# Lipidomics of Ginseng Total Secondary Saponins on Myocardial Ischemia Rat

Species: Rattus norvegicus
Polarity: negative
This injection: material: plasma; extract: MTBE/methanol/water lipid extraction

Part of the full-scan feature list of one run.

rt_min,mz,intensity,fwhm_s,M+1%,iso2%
8.08,540.330,1.9e6,10,23,3
8.08,1035.662,7.1e5,7,53,17
8.08,480.310,8.3e4,5,26,-
8.08,517.831,2.4e4,6,46,-
8.08,1085.680,1.7e4,7,73,-
8.10,1103.652,3.3e4,9,51,19
8.11,509.289,1.2e5,6,26,-
8.11,557.321,2.8e4,14,-,-
8.11,1035.628,2.2e4,9,71,27
8.11,1052.653,1.3e4,10,45,-
8.13,608.318,5.6e4,14,-,-
8.13,452.277,1.4e4,4,-,-
8.15,1061.680,2.6e4,7,59,19
8.17,947.612,7.9e4,6,46,13
8.17,715.471,1.2e4,9,-,-
8.17,827.562,9.7e3,9,-,-
8.18,590.346,4.0e4,13,33,-
8.18,905.565,9.7e3,4,-,-
8.22,614.346,9.3e3,5,-,-
8.24,1004.622,6.5e4,6,60,16
8.24,962.576,1.4e4,6,47,-
8.26,509.288,7.8e5,7,24,3
8.26,853.578,3.4e4,22,-,-
8.26,1041.566,3.0e4,6,49,14
8.26,741.496,2.3e4,25,-,-
8.27,1019.584,3.5e5,6,52,18
8.27,577.276,5.2e4,9,29,-
8.27,1046.632,1.8e4,5,65,-
8.27,988.591,1.1e4,5,40,-
8.27,509.792,1.1e4,4,-,-
8.29,582.341,6.3e4,6,-,-
8.29,509.280,3.8e4,7,24,-
8.29,509.271,9.1e3,6,31,-
8.31,854.581,1.6e4,22,24,-
8.33,1030.638,1.3e5,6,57,18
8.33,740.493,5.8e4,25,-,-
8.33,1098.626,1.0e4,6,64,-
8.35,826.559,2.3e4,15,45,31
8.36,566.346,1.4e6,8,28,3
8.36,1087.697,8.2e4,7,60,21
